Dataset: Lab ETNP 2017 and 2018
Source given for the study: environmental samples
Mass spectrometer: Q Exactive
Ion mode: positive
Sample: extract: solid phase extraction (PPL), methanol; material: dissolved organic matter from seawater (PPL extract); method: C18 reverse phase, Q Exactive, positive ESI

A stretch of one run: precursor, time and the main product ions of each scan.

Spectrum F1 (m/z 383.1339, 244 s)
{"mz": [171.1171, 173.0962, 185.0962, 187.1117, 199.1122, 203.1061, 213.0920, 217.0862, 227.1077, 229.1230, 231.1014, 245.1176, 255.1019, 259.0966, 273.1127, 277.1075, 283.1303, 291.1237, 301.1072, 301.1436, 319.1180, 329.1393, 337.1276, 347.1129, 347.1516, 365.1207, 365.1638, 383.1284],
 "intensity": [35, 44, 41, 39, 38, 36, 40, 47, 45, 42, 62, 39, 43, 44, 65, 35, 36, 43, 94, 46, 93, 37, 57, 63, 53, 73, 39, 100]}

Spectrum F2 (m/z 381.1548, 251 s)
{"mz": [157.1015, 185.0962, 187.1119, 201.0914, 213.0916, 215.1070, 229.1227, 243.1015, 243.1385, 253.1233, 257.1178, 271.0977, 271.1323, 275.1283, 289.1077, 289.1438, 299.1282, 303.1240, 317.1024, 317.1397, 327.1233, 335.1129, 335.1513, 345.0971, 345.1346, 363.1075, 363.1484, 381.1575],
 "intensity": [26, 25, 27, 30, 27, 35, 34, 34, 25, 32, 42, 30, 40, 26, 30, 28, 61, 29, 39, 66, 25, 40, 33, 28, 54, 53, 66, 100]}

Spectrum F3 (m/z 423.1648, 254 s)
{"mz": [199.1115, 211.1120, 215.1065, 227.1069, 229.1229, 239.1071, 241.1232, 253.1229, 269.1182, 295.1335, 299.1278, 313.1065, 313.1441, 317.1387, 323.1272, 327.1240, 331.1186, 341.1393, 345.1352, 359.1129, 359.1507, 377.1174, 377.1687, 387.0988, 387.1470, 405.1182, 405.1630, 423.1689],
 "intensity": [24, 20, 25, 21, 19, 26, 23, 19, 21, 31, 20, 24, 29, 19, 21, 22, 21, 35, 20, 28, 46, 28, 26, 24, 39, 46, 55, 100]}

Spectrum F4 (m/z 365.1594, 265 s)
{"mz": [157.1009, 171.1165, 185.0962, 199.1120, 201.0909, 211.1117, 213.0918, 213.1272, 227.1069, 229.1220, 241.1225, 255.1016, 255.1380, 257.1171, 259.0970, 273.1131, 283.0972, 283.1333, 287.1294, 301.1077, 301.1441, 319.1187, 319.1569, 329.1019, 329.1408, 347.1137, 347.1528, 365.1633],
 "intensity": [23, 19, 20, 25, 20, 20, 21, 27, 35, 20, 25, 22, 28, 20, 22, 31, 21, 29, 22, 44, 51, 35, 28, 25, 46, 43, 61, 100]}

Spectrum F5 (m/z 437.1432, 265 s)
{"mz": [123.0807, 211.1122, 239.1057, 241.1227, 253.1232, 269.1172, 281.1169, 283.1336, 285.1125, 285.1479, 299.1284, 309.1128, 313.1078, 313.1447, 327.1231, 345.1335, 355.1178, 355.1557, 359.1506, 373.1252, 373.1660, 391.1356, 401.1242, 401.1623, 419.1256, 419.1859, 420.1651, 437.1377],
 "intensity": [9, 9, 12, 10, 8, 10, 12, 10, 11, 10, 9, 9, 9, 9, 15, 12, 9, 13, 9, 20, 10, 13, 16, 11, 26, 17, 9, 100]}

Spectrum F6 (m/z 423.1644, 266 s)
{"mz": [109.0648, 197.0964, 201.0912, 215.1067, 225.1279, 227.1059, 239.1078, 241.1215, 243.1015, 253.1224, 269.1185, 271.1328, 285.1485, 295.1327, 297.1130, 299.1283, 313.1439, 317.1386, 331.1180, 341.1389, 359.1123, 359.1508, 369.1344, 377.1643, 387.1465, 405.1179, 405.1618, 423.1681],
 "intensity": [17, 16, 20, 16, 16, 18, 20, 20, 20, 26, 16, 16, 15, 19, 16, 29, 32, 20, 18, 36, 18, 43, 16, 24, 33, 34, 41, 100]}

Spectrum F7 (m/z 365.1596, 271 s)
{"mz": [157.1015, 171.1166, 185.0964, 187.1116, 199.1118, 211.1122, 213.0915, 213.1271, 215.1068, 227.1064, 241.1222, 255.1017, 255.1381, 259.0953, 259.1328, 273.1124, 273.1460, 283.1334, 287.1288, 301.1077, 301.1443, 319.1180, 319.1555, 329.1024, 329.1396, 347.1131, 347.1522, 365.1631],
 "intensity": [21, 23, 23, 22, 23, 21, 25, 23, 25, 29, 34, 24, 31, 21, 29, 31, 24, 34, 26, 40, 56, 32, 38, 22, 49, 52, 65, 100]}

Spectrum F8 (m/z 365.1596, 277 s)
{"mz": [157.1009, 159.1168, 171.1168, 187.1122, 199.1119, 213.0915, 213.1267, 227.1067, 229.1219, 241.1227, 245.1166, 255.1379, 257.1172, 259.0953, 259.1326, 273.1125, 273.1485, 283.0969, 283.1332, 287.1285, 301.1071, 301.1440, 319.1182, 319.1554, 329.1392, 347.1120, 347.1510, 365.1621],
 "intensity": [23, 21, 30, 22, 29, 26, 28, 31, 21, 36, 26, 33, 20, 23, 25, 37, 24, 21, 41, 24, 41, 65, 47, 32, 48, 52, 66, 100]}

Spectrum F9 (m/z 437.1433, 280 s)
{"mz": [123.0805, 157.1017, 215.1072, 227.1071, 239.1070, 253.1221, 267.1397, 281.1175, 285.1481, 295.1329, 299.1285, 313.1067, 313.1440, 327.1236, 337.1434, 341.1400, 345.1337, 355.1192, 355.1550, 373.1234, 373.1700, 375.1417, 383.1486, 391.1352, 401.1230, 401.1671, 419.1316, 419.1813],
 "intensity": [32, 37, 34, 32, 36, 34, 40, 42, 32, 36, 48, 34, 46, 53, 33, 32, 41, 47, 65, 56, 52, 32, 38, 40, 40, 48, 69, 100]}

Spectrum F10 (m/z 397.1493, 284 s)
{"mz": [171.1166, 199.1120, 215.1070, 227.1073, 229.1231, 241.1215, 245.1167, 255.1022, 259.1330, 269.1176, 271.1331, 273.1127, 287.1280, 291.1226, 297.1125, 301.1071, 315.1234, 315.1591, 319.1186, 333.1339, 337.1277, 343.1216, 343.1528, 351.1449, 361.1285, 361.1663, 379.1373, 397.1463],
 "intensity": [40, 35, 40, 35, 41, 41, 41, 33, 37, 37, 36, 57, 67, 34, 36, 43, 69, 38, 39, 94, 36, 33, 35, 48, 76, 37, 81, 100]}

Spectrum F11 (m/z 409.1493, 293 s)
{"mz": [157.1019, 171.1170, 197.0955, 201.0910, 211.1121, 215.1068, 225.1285, 229.1226, 241.1223, 243.1012, 253.1233, 257.1171, 271.1331, 281.1168, 285.1118, 299.1270, 303.1222, 317.1378, 327.1222, 327.1587, 345.1326, 345.1698, 363.1432, 373.1243, 373.1674, 391.1349, 391.1778, 409.1468],
 "intensity": [12, 12, 16, 13, 13, 15, 12, 13, 14, 14, 13, 16, 14, 14, 20, 26, 13, 15, 27, 13, 33, 18, 22, 19, 18, 38, 20, 100]}

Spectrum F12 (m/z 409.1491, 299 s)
{"mz": [211.1114, 229.1222, 239.1071, 241.1227, 243.1022, 245.1171, 253.1235, 255.1382, 257.1171, 271.1329, 285.1160, 285.1471, 299.1268, 299.1631, 303.1220, 317.1373, 327.1214, 327.1583, 331.1162, 345.1322, 345.1692, 349.1277, 363.1425, 373.1258, 373.1690, 391.1349, 391.1763, 409.1461],
 "intensity": [14, 15, 14, 16, 12, 12, 15, 13, 16, 13, 16, 15, 26, 12, 13, 19, 22, 21, 14, 33, 17, 12, 17, 22, 15, 35, 15, 100]}

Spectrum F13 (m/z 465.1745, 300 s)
{"mz": [109.0650, 135.0807, 145.1017, 159.0809, 163.0757, 171.1170, 173.0961, 177.0907, 185.0961, 201.0910, 211.1116, 227.1069, 253.1220, 267.1383, 279.1380, 283.1335, 295.1332, 311.1648, 313.1443, 337.1425, 341.1393, 355.1559, 383.1499, 387.1443, 401.1592, 429.1514, 447.1679, 465.1807],
 "intensity": [11, 12, 11, 10, 10, 10, 13, 10, 12, 10, 11, 13, 10, 10, 11, 10, 14, 11, 10, 14, 11, 11, 19, 10, 19, 23, 31, 100]}

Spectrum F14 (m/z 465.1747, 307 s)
{"mz": [95.0494, 105.0701, 109.0649, 119.0858, 123.0803, 145.1011, 159.0811, 161.0965, 163.0752, 177.0910, 183.1172, 185.0971, 227.1067, 253.1225, 279.1383, 281.1172, 283.1326, 299.1268, 309.1496, 323.1281, 337.1437, 355.1539, 359.1481, 383.1496, 401.1607, 429.1532, 447.1674, 465.1797],
 "intensity": [10, 10, 10, 10, 12, 11, 11, 9, 10, 10, 9, 10, 10, 10, 10, 14, 10, 10, 12, 10, 12, 14, 14, 15, 14, 18, 29, 100]}

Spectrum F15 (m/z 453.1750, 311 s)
{"mz": [83.0493, 133.1016, 157.1015, 161.0962, 187.1119, 189.0911, 211.1122, 227.1064, 229.1227, 239.1066, 241.1227, 255.1384, 283.1340, 311.1270, 315.1224, 325.1438, 329.1382, 343.1538, 353.1378, 357.1344, 371.1495, 389.1603, 399.1441, 407.1732, 417.1521, 435.1654, 436.1666, 453.1813],
 "intensity": [20, 16, 20, 17, 19, 18, 19, 25, 17, 17, 21, 22, 29, 25, 17, 22, 24, 26, 20, 18, 30, 42, 22, 21, 42, 33, 18, 100]}

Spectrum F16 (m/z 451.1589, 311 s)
{"mz": [107.0855, 109.0649, 173.0960, 201.0908, 253.1217, 267.1389, 271.1331, 281.1180, 295.1326, 299.1272, 323.1273, 323.1652, 327.1223, 327.1598, 341.1382, 351.1602, 369.1311, 369.1698, 387.1385, 387.1882, 389.1582, 405.1551, 415.1374, 415.1775, 419.1326, 433.1398, 433.1926, 451.1534],
 "intensity": [11, 12, 10, 11, 12, 11, 13, 10, 13, 10, 10, 10, 12, 10, 15, 12, 13, 21, 17, 15, 11, 13, 11, 12, 10, 18, 13, 100]}

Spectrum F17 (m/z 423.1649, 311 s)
{"mz": [89.0598, 133.0859, 157.1014, 173.0960, 183.1165, 211.1123, 215.1070, 225.1276, 239.1073, 241.1223, 253.1240, 255.1389, 267.1383, 271.1330, 281.1170, 285.1490, 295.1333, 299.1281, 313.1435, 331.1547, 341.1379, 341.1754, 345.1346, 359.1492, 377.1634, 387.1414, 405.1532, 423.1684],
 "intensity": [30, 15, 13, 13, 12, 15, 12, 12, 13, 12, 14, 12, 15, 18, 14, 15, 15, 16, 24, 13, 23, 13, 14, 30, 21, 20, 31, 100]}

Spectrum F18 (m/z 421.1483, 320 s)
{"mz": [159.0809, 185.0964, 223.1122, 227.1075, 237.1287, 251.1436, 253.1224, 255.1376, 257.1176, 269.1193, 283.1337, 297.1487, 311.1286, 311.1646, 315.1596, 329.1387, 339.1219, 339.1599, 343.1548, 357.1336, 357.1696, 375.1406, 375.1844, 385.1265, 385.1669, 403.1282, 403.1833, 421.1468],
 "intensity": [7, 6, 6, 8, 8, 6, 6, 7, 7, 7, 8, 10, 7, 6, 6, 9, 7, 12, 7, 12, 15, 9, 8, 6, 10, 17, 19, 100]}

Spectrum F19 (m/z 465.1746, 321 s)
{"mz": [109.0647, 119.0858, 123.0802, 145.1010, 157.1009, 173.0962, 185.0959, 199.1113, 201.0914, 203.1064, 237.1272, 241.1224, 253.1216, 255.1010, 257.1168, 267.1380, 309.1501, 313.1435, 323.1281, 355.1552, 369.1328, 383.1480, 383.1871, 401.1603, 403.1748, 429.1496, 447.1631, 465.1788],
 "intensity": [12, 11, 10, 11, 9, 10, 8, 8, 9, 10, 9, 11, 9, 9, 8, 9, 8, 9, 9, 10, 9, 10, 9, 14, 9, 11, 15, 100]}

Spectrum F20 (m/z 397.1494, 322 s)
{"mz": [147.0810, 171.1169, 187.1122, 201.0912, 215.1071, 227.1072, 229.1229, 241.1227, 245.1171, 255.1382, 259.1331, 273.1127, 287.1281, 287.1638, 291.1232, 301.1435, 305.1388, 315.1225, 315.1595, 333.1334, 333.1694, 343.1548, 351.1445, 361.1236, 361.1656, 379.1342, 379.1814, 397.1456],
 "intensity": [28, 30, 31, 29, 29, 33, 38, 30, 39, 30, 29, 33, 43, 30, 28, 31, 31, 47, 42, 59, 49, 28, 40, 31, 38, 59, 36, 100]}

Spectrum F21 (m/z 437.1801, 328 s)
{"mz": [109.0650, 149.0963, 157.1017, 159.0807, 173.0966, 175.0755, 199.1119, 215.1071, 225.1278, 253.1244, 281.1538, 285.1132, 285.1489, 299.1280, 311.1642, 313.1432, 327.1232, 327.1599, 331.1542, 345.1333, 355.1543, 359.1493, 373.1656, 377.1617, 383.1486, 391.1795, 401.1589, 419.1748],
 "intensity": [35, 36, 35, 37, 37, 35, 37, 36, 41, 48, 34, 40, 36, 39, 35, 58, 36, 61, 40, 37, 70, 46, 84, 38, 37, 45, 78, 100]}

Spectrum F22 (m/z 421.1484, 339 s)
{"mz": [161.0962, 171.1165, 173.0966, 199.1120, 209.1324, 215.1067, 225.1275, 229.1226, 241.1225, 269.1183, 269.1536, 279.1387, 283.1332, 283.1695, 297.1491, 311.1640, 315.1591, 329.1393, 339.1592, 343.1542, 357.1327, 357.1721, 375.1369, 375.1843, 385.1667, 403.1279, 403.1797, 421.1466],
 "intensity": [8, 10, 8, 8, 10, 8, 8, 8, 8, 9, 8, 8, 9, 8, 9, 11, 10, 9, 11, 8, 8, 18, 9, 12, 17, 16, 21, 100]}

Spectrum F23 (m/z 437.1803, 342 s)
{"mz": [109.0651, 173.0968, 177.0915, 197.1329, 199.1121, 201.0914, 211.1120, 241.1230, 253.1234, 257.1174, 267.1385, 283.1689, 285.1491, 295.1335, 309.1492, 313.1444, 327.1599, 337.1435, 341.1392, 345.1706, 355.1544, 359.1501, 373.1664, 377.1616, 383.1493, 391.1767, 401.1581, 419.1713],
 "intensity": [55, 37, 38, 42, 45, 39, 37, 42, 51, 38, 44, 40, 42, 49, 47, 59, 45, 38, 40, 40, 81, 48, 92, 37, 41, 41, 76, 100]}

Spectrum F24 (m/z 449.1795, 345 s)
{"mz": [107.0856, 119.0857, 147.0810, 157.1012, 169.1017, 173.0965, 199.1119, 223.1121, 225.1279, 229.1225, 239.1422, 255.1391, 265.1224, 279.1377, 283.1353, 297.1487, 321.1489, 325.1434, 339.1594, 353.1379, 353.1776, 367.1544, 385.1647, 387.1785, 403.1763, 413.1544, 431.1667, 449.1861],
 "intensity": [9, 8, 7, 9, 9, 7, 7, 7, 8, 7, 7, 7, 7, 9, 7, 8, 8, 9, 10, 7, 7, 10, 10, 8, 7, 15, 19, 100]}

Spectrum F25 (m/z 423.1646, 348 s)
{"mz": [119.0856, 157.1013, 159.0806, 171.1162, 173.0958, 211.1111, 229.1237, 239.1071, 253.1222, 267.1382, 269.1534, 271.1322, 281.1169, 285.1478, 299.1276, 313.1426, 341.1391, 341.1735, 345.1324, 359.1488, 359.1885, 377.1573, 387.1376, 387.1803, 391.1369, 405.1467, 405.1919, 423.1615],
 "intensity": [16, 12, 12, 11, 11, 12, 13, 13, 12, 11, 11, 14, 12, 14, 14, 18, 18, 21, 14, 22, 14, 16, 18, 14, 11, 24, 16, 100]}

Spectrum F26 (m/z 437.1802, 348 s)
{"mz": [107.0858, 109.0649, 117.0543, 119.0856, 161.0961, 173.0961, 189.0911, 227.1073, 243.1380, 253.1219, 255.1382, 267.1384, 281.1535, 285.1480, 311.1638, 313.1438, 327.1592, 331.1542, 341.1381, 345.1703, 355.1542, 359.1491, 373.1639, 383.1487, 391.1770, 401.1541, 401.1986, 419.1695],
 "intensity": [34, 48, 41, 30, 34, 29, 29, 36, 30, 31, 45, 37, 38, 36, 31, 56, 46, 45, 30, 43, 64, 38, 85, 31, 32, 64, 31, 100]}

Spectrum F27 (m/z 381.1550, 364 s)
{"mz": [119.0856, 157.1016, 171.1167, 173.0960, 175.1120, 187.1119, 203.1069, 215.1073, 229.1234, 243.1373, 257.1183, 257.1542, 271.1331, 271.1695, 275.1283, 289.1441, 299.1283, 299.1641, 303.1236, 317.1391, 317.1758, 327.1597, 335.1496, 345.1332, 345.1702, 363.1441, 363.1814, 381.1515],
 "intensity": [29, 27, 31, 35, 29, 27, 28, 31, 33, 28, 28, 34, 42, 32, 34, 40, 39, 42, 30, 69, 44, 27, 42, 41, 48, 76, 55, 100]}

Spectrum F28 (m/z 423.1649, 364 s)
{"mz": [107.0858, 119.0858, 133.1015, 157.1021, 173.0960, 213.1281, 225.1280, 229.1232, 255.1384, 257.1180, 259.1339, 271.1324, 285.1489, 299.1284, 299.1643, 313.1436, 317.1390, 327.1222, 327.1607, 331.1551, 341.1757, 359.1472, 359.1874, 387.1422, 387.1848, 405.1442, 405.2008, 423.1618],
 "intensity": [13, 13, 13, 17, 14, 13, 13, 14, 12, 15, 12, 14, 20, 19, 16, 14, 13, 13, 13, 15, 22, 26, 16, 15, 19, 20, 23, 100]}

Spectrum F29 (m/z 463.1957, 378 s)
{"mz": [93.0698, 107.0857, 109.0651, 119.0857, 121.1012, 133.1017, 135.0808, 145.1012, 159.0809, 173.0960, 177.0913, 187.1117, 197.0959, 199.1125, 201.0913, 203.1069, 215.1070, 243.1396, 297.1494, 311.1636, 339.1600, 381.1693, 385.1651, 399.1805, 401.1936, 417.1916, 427.2177, 445.1817],
 "intensity": [34, 36, 43, 57, 34, 37, 41, 37, 43, 33, 34, 36, 44, 33, 38, 35, 34, 37, 41, 34, 36, 39, 34, 60, 47, 33, 36, 100]}

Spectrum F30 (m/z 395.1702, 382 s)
{"mz": [107.0856, 157.1011, 159.1172, 171.1172, 173.0960, 183.1170, 187.1118, 215.1076, 217.1223, 225.1281, 229.1223, 243.1381, 257.1167, 257.1537, 267.1382, 271.1324, 285.1487, 299.1284, 303.1593, 313.1436, 317.1378, 331.1544, 349.1650, 359.1491, 359.1864, 377.1573, 377.1986, 395.1740],
 "intensity": [22, 29, 24, 22, 31, 21, 24, 22, 21, 23, 35, 23, 26, 25, 24, 39, 39, 28, 38, 40, 35, 67, 36, 36, 23, 64, 22, 100]}

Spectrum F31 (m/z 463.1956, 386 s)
{"mz": [93.0701, 95.0493, 107.0858, 119.0858, 123.0807, 133.1015, 135.0805, 143.0861, 157.1016, 171.1171, 183.1180, 185.0965, 187.1117, 211.1120, 239.1433, 269.1189, 271.1320, 293.1560, 325.1441, 339.1585, 371.1839, 381.2078, 399.1793, 399.2226, 417.1902, 427.1753, 445.1834, 463.2023],
 "intensity": [11, 14, 14, 12, 12, 12, 13, 11, 13, 14, 12, 11, 14, 15, 12, 12, 11, 11, 14, 15, 13, 11, 19, 11, 11, 21, 24, 100]}

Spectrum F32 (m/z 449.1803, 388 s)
{"mz": [107.0854, 119.0854, 123.0804, 133.1014, 145.1009, 157.1012, 177.0908, 183.1171, 243.1387, 255.1373, 307.1694, 325.1421, 325.1792, 329.1381, 329.1743, 339.1578, 341.1761, 357.1698, 367.1523, 367.1903, 371.1860, 385.1631, 385.2030, 395.1848, 403.1724, 413.1948, 431.1604, 449.1770],
 "intensity": [7, 8, 6, 7, 8, 7, 7, 6, 6, 6, 6, 8, 8, 6, 7, 7, 7, 7, 7, 8, 7, 11, 6, 8, 8, 12, 16, 100]}

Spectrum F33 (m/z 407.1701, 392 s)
{"mz": [107.0857, 119.0854, 123.0801, 157.1012, 171.1165, 225.1276, 241.1226, 255.1388, 269.1171, 269.1533, 273.1479, 283.1328, 283.1689, 297.1482, 297.1855, 311.1278, 315.1596, 325.1484, 325.1752, 329.1388, 343.1539, 343.1912, 361.1607, 371.1487, 371.1873, 389.1550, 389.1977, 407.1676],
 "intensity": [8, 10, 8, 9, 8, 8, 11, 12, 9, 9, 7, 10, 9, 10, 9, 9, 13, 12, 11, 9, 22, 14, 15, 11, 13, 26, 10, 100]}

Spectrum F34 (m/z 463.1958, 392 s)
{"mz": [93.0699, 95.0857, 105.0702, 107.0856, 131.0859, 135.0804, 147.0809, 151.0756, 157.1017, 177.0912, 183.1172, 187.1117, 209.1328, 223.1134, 223.1481, 307.1690, 311.1631, 335.1651, 339.1606, 339.1968, 353.1762, 381.1696, 399.1809, 401.1950, 417.1909, 427.1716, 445.1821, 463.2008],
 "intensity": [8, 9, 10, 9, 10, 8, 9, 9, 8, 8, 9, 8, 9, 7, 8, 9, 8, 8, 8, 8, 8, 14, 11, 9, 7, 8, 24, 100]}

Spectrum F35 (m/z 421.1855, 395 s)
{"mz": [107.0858, 121.1017, 145.1014, 157.1015, 171.1175, 173.0965, 209.1335, 225.1278, 227.1068, 229.1226, 255.1385, 269.1545, 283.1328, 297.1486, 297.1848, 311.1639, 315.1591, 325.1439, 329.1753, 339.1594, 343.1543, 357.1700, 357.2083, 359.1841, 375.1809, 385.1618, 403.1738, 421.1917],
 "intensity": [11, 10, 9, 10, 9, 12, 10, 10, 9, 12, 12, 13, 11, 11, 9, 15, 14, 10, 17, 18, 14, 20, 16, 9, 14, 18, 31, 100]}

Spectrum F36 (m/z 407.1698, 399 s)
{"mz": [107.0852, 157.1008, 159.1167, 171.1167, 173.0965, 197.1324, 211.1474, 227.1429, 255.1374, 269.1175, 269.1534, 283.1330, 297.1483, 301.1428, 311.1266, 311.1625, 315.1591, 325.1419, 325.1795, 343.1539, 343.1907, 361.1656, 371.1479, 371.1888, 375.1441, 389.1547, 389.2023, 407.1671],
 "intensity": [8, 9, 8, 9, 8, 8, 8, 8, 9, 9, 11, 13, 12, 12, 8, 8, 10, 12, 11, 18, 12, 14, 11, 13, 12, 27, 14, 100]}

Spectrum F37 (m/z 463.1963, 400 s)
{"mz": [83.0492, 93.0702, 105.0703, 107.0859, 109.0648, 119.0860, 121.1015, 123.0806, 135.0804, 157.1016, 161.0958, 173.0965, 213.1272, 241.1231, 265.1572, 311.1290, 311.1626, 321.1505, 341.1756, 353.1747, 381.2092, 399.1808, 399.2237, 401.1956, 427.2193, 445.1773, 445.2299, 463.2016],
 "intensity": [7, 9, 12, 9, 9, 10, 9, 7, 8, 10, 7, 12, 8, 8, 8, 8, 10, 8, 8, 10, 11, 16, 9, 9, 9, 14, 9, 100]}

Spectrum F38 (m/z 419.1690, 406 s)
{"mz": [107.0853, 109.0646, 119.0850, 121.1008, 133.1005, 145.1008, 157.1010, 159.0803, 173.0958, 187.1110, 211.1109, 239.1059, 253.1211, 295.1323, 309.1460, 313.1413, 327.1571, 355.1568, 355.1895, 357.1655, 373.2001, 375.1763, 383.1458, 383.1882, 387.1433, 401.1518, 401.1953, 419.1651],
 "intensity": [7, 5, 5, 5, 4, 4, 5, 4, 5, 6, 5, 4, 4, 4, 7, 6, 5, 8, 8, 6, 5, 5, 5, 9, 8, 14, 8, 100]}

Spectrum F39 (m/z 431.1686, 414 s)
{"mz": [93.0701, 95.0856, 109.0648, 119.0858, 121.1013, 123.0806, 135.0804, 143.0856, 145.1008, 147.1167, 161.0959, 175.1118, 197.1331, 209.1336, 213.1269, 241.1231, 255.1395, 257.1179, 293.1549, 307.1698, 339.1583, 349.1797, 353.1742, 367.1898, 385.1995, 399.1418, 413.1524, 413.2006],
 "intensity": [48, 41, 43, 35, 39, 36, 39, 39, 46, 35, 40, 41, 36, 37, 43, 37, 39, 34, 41, 40, 44, 50, 34, 46, 51, 48, 50, 100]}

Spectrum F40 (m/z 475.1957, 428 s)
{"mz": [97.0649, 105.0702, 107.0853, 109.0647, 109.1012, 119.0861, 123.0801, 133.1014, 137.0599, 137.0969, 159.0802, 161.0962, 177.0906, 185.0961, 199.1122, 209.1330, 237.1287, 241.1228, 321.1495, 349.1857, 379.1922, 411.2156, 421.1965, 429.2303, 431.2052, 457.1805, 457.2332, 475.1895],
 "intensity": [9, 10, 16, 10, 8, 10, 7, 8, 8, 8, 8, 10, 7, 9, 9, 10, 7, 8, 7, 8, 10, 11, 7, 10, 7, 12, 8, 100]}

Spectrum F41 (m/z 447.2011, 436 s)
{"mz": [105.0702, 107.0858, 109.0653, 109.1010, 119.0858, 133.1014, 135.0808, 159.1173, 171.1166, 189.0909, 199.1119, 201.0915, 209.1329, 213.1273, 271.1320, 309.1471, 309.1830, 341.1740, 365.1752, 369.1324, 369.2087, 383.1840, 401.1955, 403.1699, 411.1775, 429.1900, 429.2369, 447.2050],
 "intensity": [8, 11, 7, 9, 10, 8, 7, 8, 7, 8, 9, 9, 8, 8, 7, 10, 7, 7, 8, 7, 6, 8, 7, 8, 10, 13, 7, 100]}

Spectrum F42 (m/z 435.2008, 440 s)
{"mz": [95.0494, 107.0855, 109.0651, 123.0807, 133.1014, 161.0958, 187.1117, 191.1068, 195.1173, 197.1333, 227.1433, 241.1222, 251.1439, 253.1231, 257.1526, 269.1508, 293.1551, 311.1642, 325.1815, 339.1615, 353.1747, 353.2129, 357.1677, 371.1844, 389.1971, 399.1790, 417.1891, 417.2363],
 "intensity": [57, 65, 63, 44, 42, 39, 49, 41, 40, 39, 48, 42, 54, 54, 41, 40, 39, 61, 49, 45, 55, 43, 45, 76, 53, 49, 100, 54]}

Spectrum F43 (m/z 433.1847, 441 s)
{"mz": [81.0700, 95.0857, 105.0704, 123.0806, 133.1015, 147.1169, 157.1015, 191.1079, 199.1116, 211.1488, 267.1372, 281.1561, 309.1848, 323.1266, 323.1628, 323.1999, 351.1972, 355.1907, 369.1709, 369.2066, 373.2045, 379.1904, 387.1785, 397.2013, 401.1581, 415.1736, 415.2234, 433.1817],
 "intensity": [6, 7, 6, 6, 6, 6, 6, 6, 7, 6, 7, 8, 6, 6, 6, 6, 7, 6, 9, 11, 6, 7, 9, 7, 6, 14, 15, 100]}

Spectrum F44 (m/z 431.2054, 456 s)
{"mz": [107.0857, 109.0648, 119.0855, 121.0651, 133.1016, 145.1013, 157.1016, 163.0755, 169.1010, 171.1171, 173.1333, 175.1120, 187.1131, 211.1122, 237.1277, 249.1644, 283.1685, 321.1845, 325.1798, 339.1945, 353.1774, 367.1882, 367.2289, 385.1990, 395.1837, 395.2278, 413.1959, 413.2393],
 "intensity": [89, 60, 70, 40, 48, 44, 39, 47, 40, 46, 38, 45, 37, 38, 38, 42, 52, 47, 53, 49, 39, 56, 46, 54, 57, 44, 100, 48]}

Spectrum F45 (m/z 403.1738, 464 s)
{"mz": [95.0856, 107.0856, 119.0859, 121.1015, 131.0856, 145.1008, 149.0964, 157.1008, 171.1170, 173.0963, 187.1119, 209.1335, 223.1479, 225.1637, 251.1414, 297.1844, 311.1641, 325.1780, 339.1597, 339.1968, 341.1741, 357.1694, 357.2079, 359.1827, 362.1626, 385.1589, 385.2014, 403.1728],
 "intensity": [6, 6, 8, 6, 5, 5, 6, 7, 5, 5, 6, 5, 5, 6, 5, 5, 5, 6, 6, 9, 6, 8, 6, 5, 5, 6, 11, 100]}

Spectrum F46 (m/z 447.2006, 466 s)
{"mz": [93.0701, 95.0854, 107.0858, 109.0648, 109.1014, 119.0853, 133.1011, 135.1170, 157.1015, 159.1174, 177.0912, 187.1115, 197.0945, 209.1339, 231.1017, 243.1020, 298.2312, 299.1304, 323.1645, 337.1799, 351.1592, 365.2120, 383.2261, 401.1931, 415.1727, 429.1845, 429.2342, 447.1986],
 "intensity": [7, 10, 15, 7, 8, 11, 9, 7, 10, 10, 10, 7, 8, 7, 8, 7, 7, 8, 8, 7, 8, 7, 8, 9, 13, 15, 11, 100]}

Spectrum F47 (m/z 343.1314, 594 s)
{"mz": [81.0701, 83.0858, 93.0700, 95.0159, 95.0857, 107.0859, 119.0854, 121.0653, 121.1012, 135.1162, 145.1008, 157.1020, 173.1330, 197.1304, 223.1488, 237.1658, 241.1586, 268.9850, 273.1471, 293.2125, 297.1849, 302.0796, 311.1643, 318.0108, 325.1435, 325.1796, 325.2144, 343.1320],
 "intensity": [7, 5, 6, 9, 9, 5, 7, 5, 6, 7, 5, 5, 6, 4, 5, 5, 5, 5, 5, 5, 8, 7, 5, 4, 6, 9, 4, 100]}

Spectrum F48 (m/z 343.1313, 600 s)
{"mz": [80.9485, 81.0703, 90.9770, 95.0161, 95.0857, 103.8686, 105.0701, 109.1013, 119.0852, 133.1016, 143.0851, 145.1021, 159.0810, 181.1016, 195.1172, 237.1274, 302.0797, 325.1424, 325.2180, 343.1316],
 "intensity": [2, 4, 3, 5, 5, 3, 3, 3, 3, 3, 3, 3, 3, 3, 3, 3, 4, 3, 5, 100]}

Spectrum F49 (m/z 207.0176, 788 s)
{"mz": [115.9642, 116.9720, 133.9747, 156.9909, 165.9911, 184.0017],
 "intensity": [100, 7, 47, 11, 8, 15]}

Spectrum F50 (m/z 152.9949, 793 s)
{"mz": [79.9966, 88.0043, 88.0233, 88.9524, 89.0020, 97.0096, 98.0073, 98.0173, 100.0144, 101.0111, 106.9628, 107.0127, 107.0856, 109.0195, 110.0167, 111.0204, 111.9684, 112.0180, 115.9641, 117.9595, 118.9676, 129.9790, 130.0169, 135.9702, 140.9755, 152.9949],
 "intensity": [8, 14, 6, 16, 100, 12, 64, 12, 33, 15, 4, 4, 3, 10, 3, 7, 71, 48, 7, 33, 4, 34, 6, 20, 13, 5]}

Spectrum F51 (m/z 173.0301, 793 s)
{"mz": [90.9033, 97.0076, 99.0033, 122.0193, 131.9297, 132.0036, 149.9405, 150.0143, 173.0302],
 "intensity": [7, 3, 12, 63, 4, 15, 19, 100, 6]}
